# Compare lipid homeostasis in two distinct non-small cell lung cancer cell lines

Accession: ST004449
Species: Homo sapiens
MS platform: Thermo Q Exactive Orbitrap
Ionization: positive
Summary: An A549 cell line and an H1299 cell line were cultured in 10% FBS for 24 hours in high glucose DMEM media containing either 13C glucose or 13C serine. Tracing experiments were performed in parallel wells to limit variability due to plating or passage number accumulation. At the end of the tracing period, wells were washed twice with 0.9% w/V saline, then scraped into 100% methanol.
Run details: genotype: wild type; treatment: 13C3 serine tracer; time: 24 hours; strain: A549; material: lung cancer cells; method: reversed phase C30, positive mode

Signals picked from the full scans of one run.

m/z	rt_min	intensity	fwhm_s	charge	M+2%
1593.4465	22.06	8.7e5	7	1	69
619.6212	22.06	5.0e5	9	1	-
908.7908	22.06	3.4e5	7	1	-
1528.4189	22.06	3.3e5	8	1	-
618.6182	22.06	2.8e5	5	-	-
1323.3678	22.06	1.9e5	6	2	-
882.7758	22.07	5.3e5	6	1	-
854.7447	22.07	3.6e5	5	1	-
370.3529	22.07	2.5e5	8	-	-
1044.9541	22.07	1.8e5	22	-	-
1675.4760	22.08	3.9e5	5	1	82
722.6212	22.08	2.3e5	3	-	-
767.6791	22.08	1.9e5	7	-	-
760.7211	22.10	2.1e5	10	-	-
1248.1210	22.11	3.7e5	11	1	-
1269.1670	22.11	2.0e5	3	-	-
1007.8635	22.11	1.9e5	9	-	-
970.8882	22.13	3.4e5	25	-	-
996.7999	22.14	1.7e5	7	-	-
881.8435	22.16	2.2e5	7	-	-
994.7866	22.16	2.2e5	4	-	-
969.7759	22.20	2.4e5	4	1	-
968.7728	22.20	2.4e5	7	-	-
632.6257	22.20	2.1e5	4	-	-
622.6325	22.20	1.9e5	36	-	-
646.6332	22.21	2.8e5	28	-	-
1362.3781	22.21	2.0e5	7	-	-
1009.9677	22.21	1.8e5	4	-	-
326.2623	22.23	2.6e5	7	-	-
715.6327	22.23	2.5e5	9	-	-
1000.8732	22.23	1.9e5	15	-	-
913.8682	22.23	1.9e5	11	-	-
724.6809	22.24	2.3e5	5	-	-
555.2522	22.26	1.8e5	11	-	-
1751.4975	22.27	2.7e5	5	1	71
297.2423	22.27	2.2e5	45	-	-
401.3243	22.29	2.3e5	24	-	-
645.6305	22.30	5.6e5	10	-	-
792.7075	22.30	4.8e5	9	-	-
911.8535	22.30	3.2e5	33	-	-
